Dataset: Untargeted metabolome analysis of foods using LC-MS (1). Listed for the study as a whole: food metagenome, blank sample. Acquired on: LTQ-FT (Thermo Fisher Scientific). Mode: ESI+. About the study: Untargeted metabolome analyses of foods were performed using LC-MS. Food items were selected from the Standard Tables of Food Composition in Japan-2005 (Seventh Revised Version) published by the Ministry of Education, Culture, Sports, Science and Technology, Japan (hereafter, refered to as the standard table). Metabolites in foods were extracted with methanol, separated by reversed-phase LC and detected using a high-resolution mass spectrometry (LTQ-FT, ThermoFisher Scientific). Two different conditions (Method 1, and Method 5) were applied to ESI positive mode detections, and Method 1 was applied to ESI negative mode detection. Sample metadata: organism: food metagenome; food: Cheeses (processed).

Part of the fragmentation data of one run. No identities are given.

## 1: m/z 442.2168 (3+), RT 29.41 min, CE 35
424.731 60
427.320 73
430.712 283
499.268 89
510.943 65
518.853 87
533.029 132
540.545 69
549.501 632
589.251 127
589.901 56
597.715 117
606.550 1000
969.524 58

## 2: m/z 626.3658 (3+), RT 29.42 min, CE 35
549.977 218
562.149 23
567.692 22
573.655 93
576.967 82
582.937 1000
583.548 30
585.325 28
614.555 29
647.217 150
759.538 29
815.390 29
824.354 169
873.787 49

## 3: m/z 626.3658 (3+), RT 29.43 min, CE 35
519.484 21
543.991 24
550.037 189
573.836 76
576.763 26
577.394 87
583.027 1000
585.424 25
614.866 33
647.207 127
680.163 24
759.585 37
824.358 129
873.868 32

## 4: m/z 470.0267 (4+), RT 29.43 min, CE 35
412.697 118
430.461 72
437.463 272
549.981 626
583.014 1000

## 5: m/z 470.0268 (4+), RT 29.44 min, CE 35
412.663 77
430.435 61
437.464 242
507.041 29
549.916 618
582.934 1000

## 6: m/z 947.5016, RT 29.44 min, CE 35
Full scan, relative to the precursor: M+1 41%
474.299 1000
625.616 85
647.930 45
684.353 128
772.530 60
814.667 92
815.369 92
833.930 47
849.498 224
872.753 94
897.626 105
925.045 72
929.489 244
937.823 54

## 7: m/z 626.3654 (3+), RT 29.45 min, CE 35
549.932 178
550.594 26
573.730 81
576.777 25
577.423 83
583.067 1000
614.712 46
647.246 107
680.281 21
760.169 25
824.351 116
873.848 44
1831.475 21

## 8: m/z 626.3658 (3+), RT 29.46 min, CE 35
549.964 210
567.920 24
573.560 70
577.192 89
582.979 1000
585.407 26
614.824 57
647.253 147
680.265 24
759.843 44
824.115 82
824.800 53
873.904 45

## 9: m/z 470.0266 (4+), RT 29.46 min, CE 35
412.772 92
430.476 84
437.492 267
507.052 27
549.999 577
583.039 1000

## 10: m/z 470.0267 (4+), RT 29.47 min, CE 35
412.711 105
430.481 67
437.406 294
506.800 24
549.932 666
577.092 27
582.938 1000
583.716 31

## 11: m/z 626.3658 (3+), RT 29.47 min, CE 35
549.734 80
550.365 111
568.078 21
573.669 62
574.594 20
577.270 40
583.097 1000
585.308 24
614.512 22
647.255 110
824.379 79
825.193 26
873.828 40

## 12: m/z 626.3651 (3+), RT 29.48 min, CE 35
544.302 20
550.049 187
573.719 62
577.191 79
583.058 1000
585.407 30
614.778 36
647.276 99
759.820 40
824.129 61
824.870 64
873.867 43

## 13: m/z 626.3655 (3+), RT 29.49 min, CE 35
544.174 29
549.951 219
573.613 80
577.197 96
583.007 1000
585.343 39
614.687 44
647.191 151
680.217 23
759.521 25
760.140 27
824.368 180
873.911 50

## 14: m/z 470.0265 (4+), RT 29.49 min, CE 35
412.757 78
430.562 71
437.472 282
550.078 636
583.038 1000

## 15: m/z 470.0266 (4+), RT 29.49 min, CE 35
412.702 92
430.453 57
437.417 236
549.903 628
582.927 1000

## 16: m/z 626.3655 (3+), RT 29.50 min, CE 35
549.861 80
550.477 73
573.685 83
577.113 68
583.121 1000
585.314 34
615.051 41
647.210 115
648.134 21
759.815 27
760.843 28
824.135 40
824.763 72
873.794 33

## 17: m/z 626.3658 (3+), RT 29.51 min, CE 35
550.089 203
573.667 62
577.077 66
577.842 38
583.135 1000
585.181 29
614.723 34
647.240 103
648.183 26
759.834 25
815.601 21
824.326 96
825.270 41
873.830 31

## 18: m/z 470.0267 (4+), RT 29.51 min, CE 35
412.756 73
430.580 70
437.471 232
549.946 440
550.644 74
583.074 1000

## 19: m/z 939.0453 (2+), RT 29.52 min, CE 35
824.344 360
857.725 277
865.331 277
873.881 1000
921.456 202
922.197 196
930.203 278
930.859 191
1020.560 229
1292.882 535
1293.887 279
1495.819 281
1496.834 228
1623.965 227

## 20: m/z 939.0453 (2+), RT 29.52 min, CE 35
585.471 178
824.098 183
857.836 174
864.596 156
865.357 261
873.792 1000
921.524 256
1020.513 212
1292.829 573
1293.929 216
1358.787 163
1495.859 334
1496.886 177
1623.921 190

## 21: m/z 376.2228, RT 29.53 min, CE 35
131.980 100
330.308 55
340.972 26
344.466 153
346.717 52
350.121 1000
350.909 71

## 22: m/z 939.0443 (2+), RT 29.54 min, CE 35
585.380 298
824.285 512
857.625 396
864.983 500
873.614 1000
874.338 709
921.599 305
930.439 495
1020.653 291
1292.850 696
1293.892 442
1495.819 420
1496.877 322
1624.954 250

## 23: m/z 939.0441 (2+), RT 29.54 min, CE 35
585.338 217
824.393 321
857.651 243
864.864 378
873.819 1000
921.241 188
921.959 180
1020.604 218
1122.768 142
1292.805 560
1293.917 233
1495.820 390
1496.950 254
1623.942 281

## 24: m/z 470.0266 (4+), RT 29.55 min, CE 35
412.713 57
430.512 61
437.505 228
550.094 472
583.090 1000

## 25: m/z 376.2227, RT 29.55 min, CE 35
132.005 139
330.327 70
344.574 200
350.138 1000
351.336 39

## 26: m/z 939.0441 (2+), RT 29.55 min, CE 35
824.151 263
824.818 335
857.542 363
864.885 398
873.577 543
874.277 1000
921.492 271
922.163 256
930.389 682
1292.842 555
1293.854 492
1495.887 329
1496.920 267
1624.045 310

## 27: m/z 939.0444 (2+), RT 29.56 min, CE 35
585.429 201
824.080 288
824.746 251
857.642 248
864.942 302
873.839 1000
921.413 332
930.392 335
1020.593 200
1292.866 532
1293.878 279
1495.884 341
1496.895 239
1623.982 199

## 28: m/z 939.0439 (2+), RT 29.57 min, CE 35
364.303 171
585.333 208
824.104 230
857.692 239
864.911 393
873.823 1000
921.365 183
930.290 198
994.688 167
1020.624 235
1292.840 620
1293.840 215
1495.901 367
1623.883 211

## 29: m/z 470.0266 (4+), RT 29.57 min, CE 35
412.761 71
430.625 62
437.492 259
506.839 21
550.069 559
583.135 1000

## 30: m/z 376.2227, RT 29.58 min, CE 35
132.053 183
324.218 39
330.422 92
340.954 35
344.621 178
350.149 1000
351.188 73

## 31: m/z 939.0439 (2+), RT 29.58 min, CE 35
585.358 202
824.418 454
857.639 239
865.348 300
873.869 1000
874.670 283
921.512 208
930.395 594
1020.611 192
1292.835 469
1293.813 448
1495.871 210
1496.792 220
1624.958 207

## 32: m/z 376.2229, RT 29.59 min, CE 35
131.988 155
330.313 52
341.308 77
344.597 257
350.187 1000
350.961 93
351.881 42

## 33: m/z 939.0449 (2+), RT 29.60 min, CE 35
585.360 250
824.748 321
857.625 321
864.944 341
873.852 1000
874.823 306
922.378 304
930.197 437
930.922 495
1020.561 275
1292.850 526
1293.879 440
1495.875 354
1496.934 252

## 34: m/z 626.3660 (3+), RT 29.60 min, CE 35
550.000 157
573.609 51
577.160 46
582.473 23
583.166 1000
585.346 25
614.773 48
647.250 97
648.276 24
680.382 25
824.340 79
825.198 23
873.804 30
874.872 20

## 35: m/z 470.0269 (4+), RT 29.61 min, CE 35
412.765 78
430.498 78
437.620 340
550.121 592
583.118 1000

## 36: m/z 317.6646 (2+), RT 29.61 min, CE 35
149.977 28
201.170 244
229.067 485
294.632 140
295.261 31
300.124 23
308.909 309
389.254 27
406.279 1000
485.413 114

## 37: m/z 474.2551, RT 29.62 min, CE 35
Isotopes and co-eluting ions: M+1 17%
201.227 23
211.105 30
229.123 383
246.171 1000
296.026 59
297.228 49
324.087 252
342.104 833
438.166 96
439.234 129
456.181 860
457.190 142

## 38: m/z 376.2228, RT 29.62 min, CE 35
131.976 159
330.488 115
344.557 194
346.468 58
350.168 1000
351.030 90
357.167 34
367.431 36

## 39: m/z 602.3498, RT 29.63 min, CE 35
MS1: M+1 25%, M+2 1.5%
244.041 461
325.308 315
343.276 329
357.361 214
375.240 333
436.312 355
453.275 629
454.368 490
471.271 761
474.353 271
489.455 369
567.420 230
584.424 690
585.414 1000

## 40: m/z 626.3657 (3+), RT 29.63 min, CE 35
519.493 21
550.082 196
573.753 63
577.265 91
583.157 1000
585.255 29
614.879 40
647.270 90
680.156 20
759.866 26
824.164 51
824.777 74
873.580 21

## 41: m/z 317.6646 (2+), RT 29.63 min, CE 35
150.077 26
201.064 238
229.007 503
270.647 22
294.632 120
295.248 21
300.062 30
308.901 297
389.321 31
406.334 1000
485.450 104

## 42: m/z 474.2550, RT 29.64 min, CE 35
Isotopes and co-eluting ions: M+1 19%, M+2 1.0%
211.128 21
228.153 37
229.026 318
246.181 1000
296.031 33
313.741 22
324.131 214
342.105 691
410.294 23
438.185 96
439.284 118
456.209 691
457.223 114

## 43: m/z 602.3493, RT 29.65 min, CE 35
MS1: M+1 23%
244.098 474
325.182 319
343.184 283
357.179 285
375.173 413
436.377 272
453.299 523
454.315 542
471.441 639
474.321 262
489.405 374
567.407 266
584.409 744
585.393 1000

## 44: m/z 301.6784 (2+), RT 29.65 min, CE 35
132.106 31
228.196 25
261.009 26
269.900 61
278.610 96
284.001 98
292.933 1000
342.282 27
375.115 65
471.409 459
585.391 27

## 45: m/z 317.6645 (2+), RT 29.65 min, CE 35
150.069 26
201.070 278
228.987 548
270.745 23
294.663 106
300.180 41
308.922 256
389.307 27
406.285 1000
485.444 132

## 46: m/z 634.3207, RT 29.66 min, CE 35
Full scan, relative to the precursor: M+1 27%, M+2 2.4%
260.126 156
261.137 82
278.085 157
339.289 66
357.163 158
406.373 400
467.331 242
468.366 161
485.367 1000
519.336 542
598.868 55
599.570 80
616.284 129
617.437 279

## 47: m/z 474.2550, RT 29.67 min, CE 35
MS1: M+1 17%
210.980 28
229.086 293
246.075 1000
296.035 28
297.088 48
324.054 257
342.085 799
438.164 78
439.169 118
456.163 810
457.352 137

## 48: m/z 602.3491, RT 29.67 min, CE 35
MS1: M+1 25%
244.146 447
325.235 218
343.133 254
375.180 298
436.266 306
443.299 212
453.241 539
454.337 486
471.337 728
474.227 268
489.319 345
567.411 208
584.386 739
585.463 1000

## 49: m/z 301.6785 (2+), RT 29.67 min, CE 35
132.079 27
270.045 68
278.585 100
283.972 104
292.925 1000
375.214 51
471.314 461

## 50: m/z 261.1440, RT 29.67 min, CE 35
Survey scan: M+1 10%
243.108 1000

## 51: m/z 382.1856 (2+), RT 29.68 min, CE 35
278.182 72
312.178 66
326.002 71
340.093 246
364.084 98
364.733 65
373.238 1000
373.955 35
389.215 78
406.331 307
468.195 38
519.381 22
578.404 23
596.392 124

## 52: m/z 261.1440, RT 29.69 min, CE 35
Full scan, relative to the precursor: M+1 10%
243.069 1000

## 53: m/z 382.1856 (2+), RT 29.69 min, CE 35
278.154 61
312.171 59
326.103 56
340.030 205
364.447 99
373.243 1000
373.925 35
389.195 61
406.257 286
468.273 51
596.364 163

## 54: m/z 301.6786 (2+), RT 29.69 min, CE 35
132.043 39
228.210 29
261.062 22
269.995 42
278.650 104
283.615 41
284.227 65
292.919 1000
342.284 24
375.150 57
471.374 501

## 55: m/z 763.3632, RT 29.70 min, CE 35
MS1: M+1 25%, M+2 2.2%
278.096 33
358.080 77
370.413 26
406.337 42
468.412 37
486.232 64
519.334 264
578.392 48
596.395 292
614.403 248
727.476 29
728.341 29
745.401 1000
746.526 55

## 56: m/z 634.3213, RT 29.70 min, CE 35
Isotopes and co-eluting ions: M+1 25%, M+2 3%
260.160 141
261.101 102
278.102 164
339.208 91
357.231 146
370.333 37
406.346 424
467.356 235
468.415 146
485.346 1000
519.327 487
599.412 78
616.304 137
617.426 266

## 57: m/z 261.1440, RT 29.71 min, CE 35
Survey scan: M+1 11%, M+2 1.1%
243.096 1000

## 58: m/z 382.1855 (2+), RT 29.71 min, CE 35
149.943 20
278.203 68
312.272 39
326.205 78
340.044 209
364.436 114
373.227 1000
389.293 78
406.284 293
468.231 59
578.487 22
596.489 120

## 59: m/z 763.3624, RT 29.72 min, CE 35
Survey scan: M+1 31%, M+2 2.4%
260.169 26
278.196 35
358.049 69
370.357 30
406.375 48
450.357 29
468.287 48
486.387 45
519.427 256
578.443 35
596.401 270
614.408 224
745.388 1000
746.418 57

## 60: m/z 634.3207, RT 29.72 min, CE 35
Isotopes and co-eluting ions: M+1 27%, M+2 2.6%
260.150 153
261.119 90
278.156 163
339.255 82
357.213 152
406.367 321
467.346 220
468.386 139
485.381 1000
519.348 506
598.807 37
599.526 94
616.388 113
617.447 252

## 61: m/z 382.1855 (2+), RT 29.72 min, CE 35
278.081 49
312.110 38
326.267 41
340.014 148
341.060 21
364.123 41
364.837 50
373.350 1000
389.229 46
406.284 195
407.420 40
468.202 27
596.380 81
597.426 27

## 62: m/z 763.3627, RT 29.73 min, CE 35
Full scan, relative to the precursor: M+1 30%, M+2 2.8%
260.161 23
278.183 29
358.022 46
406.391 55
450.237 23
468.107 42
486.270 72
519.353 244
578.387 41
596.401 250
614.425 212
727.413 35
745.422 1000
746.434 65

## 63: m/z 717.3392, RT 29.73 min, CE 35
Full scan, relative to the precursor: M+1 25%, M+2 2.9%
244.125 106
357.192 136
376.211 165
438.235 83
456.258 106
472.232 178
489.271 394
567.337 1000
568.261 353
585.293 917
681.556 101
682.355 242
699.318 262
700.386 354

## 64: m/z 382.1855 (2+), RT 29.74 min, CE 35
278.111 52
312.193 41
326.050 32
340.027 172
340.998 21
364.100 49
364.874 72
373.326 1000
374.409 27
389.164 52
406.285 207
407.370 39
468.261 36
596.381 87

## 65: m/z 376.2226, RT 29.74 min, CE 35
132.039 182
324.326 75
330.389 109
340.926 61
344.668 188
346.478 149
350.103 1000
350.866 76
353.280 65
357.196 147
358.252 68
360.575 53
363.974 57
367.505 61

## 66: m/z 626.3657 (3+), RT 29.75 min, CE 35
550.143 187
573.678 66
577.344 107
583.133 1000
585.436 23
614.830 38
647.255 82
648.172 20
759.638 21
824.330 112
825.327 32
873.861 27

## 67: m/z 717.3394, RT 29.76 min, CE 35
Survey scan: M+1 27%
244.092 103
357.250 109
376.149 189
456.268 79
472.302 186
489.270 392
550.349 80
567.360 1000
568.240 393
585.378 912
681.561 96
682.354 242
699.290 230
700.349 371

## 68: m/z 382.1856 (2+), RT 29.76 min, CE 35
278.135 50
312.174 40
326.266 50
340.011 172
341.096 21
364.450 108
373.319 1000
389.232 47
406.247 204
407.261 32
468.289 30
596.315 75
597.441 25

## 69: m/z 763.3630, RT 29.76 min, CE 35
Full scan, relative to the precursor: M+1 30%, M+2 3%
358.139 87
406.247 64
468.319 58
486.235 96
519.333 247
520.427 145
579.395 56
596.434 237
597.462 174
614.482 229
615.516 141
745.413 1000
746.438 904
747.414 61

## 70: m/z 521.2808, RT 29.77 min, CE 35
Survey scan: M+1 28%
197.059 57
243.185 510
244.184 33
261.075 1000
374.971 33
447.787 42
456.660 76
471.737 32
473.211 34
485.374 30
493.747 51
494.810 32
503.101 129
503.930 62

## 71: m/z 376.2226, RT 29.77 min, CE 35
132.107 176
344.656 145
350.167 1000
351.214 33
358.154 51

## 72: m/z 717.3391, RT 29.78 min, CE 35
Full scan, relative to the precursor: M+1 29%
244.117 98
357.232 89
376.277 153
438.247 66
456.242 125
472.270 159
489.233 407
567.333 1000
568.246 395
585.291 841
681.419 80
682.325 243
699.298 258
700.308 335

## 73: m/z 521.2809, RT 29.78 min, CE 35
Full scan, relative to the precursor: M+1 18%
197.057 83
225.053 53
231.096 51
243.158 502
261.149 1000
442.482 32
455.497 29
456.379 77
471.768 32
502.493 65
503.452 70
504.322 38
512.111 100
513.384 50

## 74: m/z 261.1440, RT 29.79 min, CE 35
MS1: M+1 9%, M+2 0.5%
244.143 1000

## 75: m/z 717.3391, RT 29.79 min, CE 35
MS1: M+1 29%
376.191 193
472.314 155
489.242 420
490.277 112
567.338 1000
568.281 724
569.345 113
585.298 911
586.338 243
682.298 287
683.297 147
699.268 307
700.324 460
701.365 172

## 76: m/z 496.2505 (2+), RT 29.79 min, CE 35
331.227 47
364.851 27
400.446 29
409.454 1000
442.984 38
451.990 64
460.922 21
487.453 116
572.492 22
643.473 22
645.469 25
661.416 157
662.463 51
773.469 45

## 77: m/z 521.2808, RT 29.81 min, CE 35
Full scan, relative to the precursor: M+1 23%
259.737 165
261.193 181
411.778 188
442.383 197
443.442 145
456.742 315
465.242 129
472.343 307
490.688 212
502.334 461
503.330 391
506.487 126
512.069 1000
513.003 220

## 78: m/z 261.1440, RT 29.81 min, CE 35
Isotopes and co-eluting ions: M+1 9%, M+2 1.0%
244.204 1000

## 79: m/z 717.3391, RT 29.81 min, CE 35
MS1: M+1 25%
357.176 109
376.173 164
472.205 189
489.287 407
567.343 1000
568.280 664
569.374 138
585.283 907
586.366 241
681.560 107
682.359 269
683.339 128
699.259 304
700.345 474

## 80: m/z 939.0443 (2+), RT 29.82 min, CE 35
824.573 278
825.350 237
857.722 171
858.666 177
865.429 305
874.410 1000
922.315 400
930.909 570
931.720 163
1293.913 400
1294.908 253
1496.948 245
1497.926 209
1625.933 176

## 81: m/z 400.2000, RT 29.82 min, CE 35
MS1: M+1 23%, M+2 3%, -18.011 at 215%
235.151 121
263.214 39
350.808 49
364.243 87
382.250 1000

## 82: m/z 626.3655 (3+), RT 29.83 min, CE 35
550.048 214
573.627 66
577.022 75
577.666 25
583.054 1000
585.377 32
614.747 39
647.244 112
759.824 39
824.340 123
825.258 27
873.865 30

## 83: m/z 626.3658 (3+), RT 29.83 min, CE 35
544.220 23
549.938 243
567.747 28
573.672 92
577.207 127
582.979 1000
583.825 27
585.359 29
614.733 50
647.250 142
680.108 25
759.532 22
824.294 148
873.843 52

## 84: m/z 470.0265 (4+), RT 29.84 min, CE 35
412.683 96
430.443 52
437.457 218
506.956 25
549.915 600
582.953 1000

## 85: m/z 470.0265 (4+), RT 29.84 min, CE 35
412.884 78
430.403 76
437.493 248
506.999 32
549.995 671
577.210 21
583.015 1000

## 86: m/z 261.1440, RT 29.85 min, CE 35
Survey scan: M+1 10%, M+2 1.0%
244.093 1000

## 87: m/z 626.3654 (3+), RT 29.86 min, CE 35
550.115 192
567.872 21
573.736 79
577.348 90
583.079 1000
585.384 30
614.920 51
647.039 79
647.742 49
759.502 20
824.087 77
824.849 96
873.912 29
1824.282 26

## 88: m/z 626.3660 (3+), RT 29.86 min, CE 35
519.600 26
549.958 202
573.746 71
577.037 72
577.715 32
582.969 1000
583.635 37
585.196 45
614.835 48
647.237 133
680.252 28
759.557 36
824.330 149
873.802 54

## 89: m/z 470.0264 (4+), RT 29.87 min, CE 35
412.694 94
430.509 73
437.434 271
550.031 598
583.033 1000

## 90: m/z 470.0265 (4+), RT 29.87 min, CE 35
412.656 102
430.443 62
437.370 258
506.941 26
549.921 585
582.937 1000

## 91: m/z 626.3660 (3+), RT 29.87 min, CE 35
550.044 197
573.540 48
574.164 36
577.148 88
583.096 1000
585.414 25
614.672 24
647.244 105
759.920 41
824.362 116
825.255 27
873.864 21
